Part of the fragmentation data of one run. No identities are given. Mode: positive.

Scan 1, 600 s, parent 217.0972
80.948(1.00)
82.946(0.30)
119.063(0.15)
119.081(0.17)
135.055(0.15)
145.080(0.16)
174.102(0.13)
176.081(0.16)
176.117(0.18)
203.117(0.12)

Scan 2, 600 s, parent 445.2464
90.977(0.26)
125.019(0.10)
126.104(0.17)
195.975(0.14)
205.039(0.12)
309.038(0.17)
309.986(0.12)
331.945(0.13)
341.204(0.23)
345.187(0.14)
363.202(0.11)
378.997(0.25)
389.162(0.11)
399.235(0.32)
399.424(0.11)
443.038(0.12)
443.300(0.54)
443.332(1.00)

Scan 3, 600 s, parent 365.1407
90.974(0.48)
99.046(0.28)
109.066(0.27)
147.013(0.29)
158.965(0.88)
159.970(0.34)
179.066(0.39)
181.092(0.39)
194.124(0.23)
195.978(0.31)
211.092(0.20)
226.956(1.00)
227.056(0.21)
229.033(0.27)
243.044(0.21)
297.126(0.21)
326.151(0.22)
363.196(0.29)

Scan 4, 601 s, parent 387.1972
139.071(0.05)
158.095(0.04)
168.078(0.07)
190.020(0.04)
195.096(0.05)
215.978(0.04)
219.062(0.04)
253.115(0.06)
255.115(0.04)
256.010(0.07)
269.133(0.07)
295.150(0.05)
312.149(0.05)
327.110(0.05)
341.192(0.19)
385.181(0.07)
385.253(0.30)
387.200(1.00)

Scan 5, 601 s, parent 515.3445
100.108(0.21)
101.071(0.17)
130.891(0.26)
133.022(0.30)
133.081(0.21)
243.949(0.19)
263.960(0.23)
267.103(0.21)
343.120(0.19)
369.196(0.17)
389.094(0.18)
389.168(0.21)
442.185(0.21)
447.100(0.17)
512.308(0.17)
512.507(0.21)
513.273(0.21)
513.388(1.00)

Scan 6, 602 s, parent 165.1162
83.064(0.06)
107.060(0.06)
124.085(1.00)
125.076(0.07)
148.086(0.07)
165.112(0.36)

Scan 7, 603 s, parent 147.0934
121.965(0.04)
122.972(0.06)
123.964(1.00)
133.958(0.08)
147.092(0.09)

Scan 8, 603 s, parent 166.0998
107.061(0.06)
124.086(1.00)
125.087(0.10)
148.085(0.08)
166.098(0.86)

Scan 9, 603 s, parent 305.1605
87.976(0.08)
104.005(0.09)
105.003(0.11)
126.062(0.08)
152.007(0.11)
168.012(0.09)
168.033(0.08)
170.032(0.08)
180.997(0.11)
190.018(0.24)
191.013(0.09)
212.240(0.19)
212.975(0.08)
247.154(0.09)
258.999(0.13)
303.110(0.11)
303.264(0.08)
305.158(1.00)

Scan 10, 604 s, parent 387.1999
90.973(0.06)
95.047(0.07)
137.058(0.06)
158.083(0.05)
167.041(0.05)
168.038(0.07)
169.030(0.11)
195.100(0.05)
231.179(0.05)
239.236(0.06)
259.131(0.07)
287.127(0.05)
341.195(0.12)
342.202(0.08)
385.152(0.09)
385.254(0.26)
385.292(0.08)
387.201(1.00)

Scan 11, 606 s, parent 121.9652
81.043(0.08)
107.060(0.08)
121.966(1.00)

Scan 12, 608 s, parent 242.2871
87.976(0.72)
107.968(0.92)
143.086(0.75)
152.969(0.53)
157.050(0.75)
158.963(0.61)
175.086(0.97)
184.882(0.53)
195.941(1.00)
198.109(0.67)
200.122(0.75)
202.085(0.94)
204.024(0.69)

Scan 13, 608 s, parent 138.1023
97.073(0.05)
110.098(0.05)
124.099(0.06)
138.102(1.00)

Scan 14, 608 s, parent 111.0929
82.065(0.09)
106.002(0.10)
111.092(1.00)

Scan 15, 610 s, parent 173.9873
115.054(0.44)
122.085(0.53)
157.073(0.64)
173.990(1.00)

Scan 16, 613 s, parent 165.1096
84.045(0.10)
124.087(1.00)
125.067(0.04)
125.088(0.05)
147.092(0.07)
148.091(0.06)

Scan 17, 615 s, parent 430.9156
90.976(0.20)
101.069(0.07)
126.068(0.09)
158.961(0.13)
170.032(0.09)
181.084(0.08)
226.954(1.00)
259.009(0.08)
294.954(0.10)
294.990(0.10)
296.995(0.08)
297.042(0.08)
329.283(0.10)
428.191(0.10)
428.302(0.38)
428.719(0.09)
429.210(0.15)
429.301(0.43)

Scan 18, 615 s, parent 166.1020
84.044(0.09)
124.086(1.00)
125.074(0.09)
148.088(0.06)
149.078(0.05)

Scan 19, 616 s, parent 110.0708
108.516(0.12)
110.067(1.00)

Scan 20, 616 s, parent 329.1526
82.075(0.26)
90.978(1.00)
124.096(0.44)
148.088(0.29)
149.062(0.37)
158.965(0.96)
165.112(0.37)
179.139(0.38)
197.081(0.54)
208.133(0.26)
217.891(0.21)
283.100(0.31)
286.095(0.44)
305.069(0.25)
305.973(0.30)
306.827(0.26)
327.091(0.56)
327.139(0.33)

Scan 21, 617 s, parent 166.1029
83.061(0.06)
84.043(0.09)
124.086(1.00)
125.080(0.17)
126.060(0.05)
148.084(0.09)
151.009(0.04)

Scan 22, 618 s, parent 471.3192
123.042(1.00)
132.985(0.37)
148.011(0.41)
149.052(0.30)
161.081(0.37)
168.035(0.33)
170.032(0.65)
175.029(0.27)
251.121(0.27)
267.120(0.31)
380.901(0.34)
409.201(0.40)
411.205(0.29)
455.204(0.34)
466.071(0.28)
468.310(0.29)
469.169(0.28)
469.204(0.35)

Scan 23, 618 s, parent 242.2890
85.102(0.80)
107.966(0.50)
109.072(0.65)
113.134(0.70)
115.046(0.57)
125.026(0.95)
130.073(1.00)
134.069(0.40)
135.093(0.62)
173.008(0.72)
173.973(0.67)
189.092(0.52)
198.992(0.47)
202.092(0.67)

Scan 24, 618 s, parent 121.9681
83.056(0.07)
121.966(1.00)

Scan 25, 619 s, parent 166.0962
124.086(0.76)
125.086(0.10)
148.089(0.04)
166.097(1.00)

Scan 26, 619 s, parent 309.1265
121.086(0.08)
137.056(0.08)
138.090(0.07)
158.963(0.09)
172.978(0.09)
174.013(0.07)
199.154(0.08)
200.123(0.09)
224.970(0.10)
249.113(0.08)
268.176(0.10)
269.173(0.09)
288.068(0.08)
291.142(0.08)
307.112(0.08)
307.148(0.18)
307.187(0.20)
309.126(1.00)

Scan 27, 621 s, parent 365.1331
83.023(0.04)
90.975(0.19)
92.973(0.04)
123.041(0.04)
158.964(0.23)
206.888(0.04)
209.083(0.04)
226.952(0.25)
227.972(0.05)
233.104(0.04)
254.950(0.04)
263.181(0.04)
277.133(0.05)
285.344(0.05)
295.102(0.06)
305.195(0.06)
363.173(0.14)
365.135(1.00)

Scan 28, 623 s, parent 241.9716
85.099(0.55)
107.959(0.67)
130.965(0.40)
145.076(0.53)
147.104(0.50)
152.969(0.45)
175.008(0.75)
175.037(0.43)
183.095(0.53)
195.966(0.53)
202.103(0.60)
212.121(0.43)
213.975(0.58)
226.229(1.00)
240.122(0.85)

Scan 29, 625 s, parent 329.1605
80.019(0.04)
90.973(0.07)
107.966(0.05)
135.005(0.05)
158.960(0.05)
173.984(0.05)
180.106(0.05)
193.977(0.05)
207.070(0.04)
207.125(0.07)
262.048(0.05)
282.001(0.05)
283.149(0.05)
310.085(0.05)
327.140(0.04)
327.178(0.06)
327.384(0.06)
329.158(1.00)

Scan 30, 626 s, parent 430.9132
90.977(0.45)
101.117(0.06)
123.049(0.10)
158.965(0.31)
165.091(0.10)
195.136(0.06)
199.035(0.06)
211.100(0.06)
226.953(1.00)
267.116(0.07)
295.897(0.10)
298.063(0.06)
305.216(0.08)
383.972(0.08)
414.340(0.07)
428.300(0.20)
429.283(0.59)
429.393(0.08)

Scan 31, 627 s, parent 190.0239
87.977(0.26)
104.008(1.00)
105.003(0.17)
105.989(0.11)
107.058(0.08)
120.986(0.07)
122.020(0.15)
131.084(0.05)
145.033(0.06)
146.056(0.07)
147.012(0.19)
148.009(0.12)
148.087(0.16)
149.079(0.14)
149.116(0.07)
163.104(0.07)
176.063(0.08)
190.023(0.07)

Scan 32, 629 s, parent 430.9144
90.975(0.18)
123.082(0.04)
127.110(0.05)
158.964(0.10)
190.901(0.04)
226.950(1.00)
241.044(0.07)
355.187(0.05)
362.895(0.05)
375.445(0.06)
413.355(0.04)
428.314(0.20)
428.414(0.06)
429.286(0.39)

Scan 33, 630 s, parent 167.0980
84.046(0.06)
124.087(1.00)
125.086(0.15)
149.085(0.05)

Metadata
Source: Homo sapiens
Mass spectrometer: impact
Run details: material: feces; time: day 18; extract: ethanol-water (9:1); clinical group: healthy; method: C18 reverse phase, ESI positive, Maxis Impact HD
Title: Malawi Legume Study
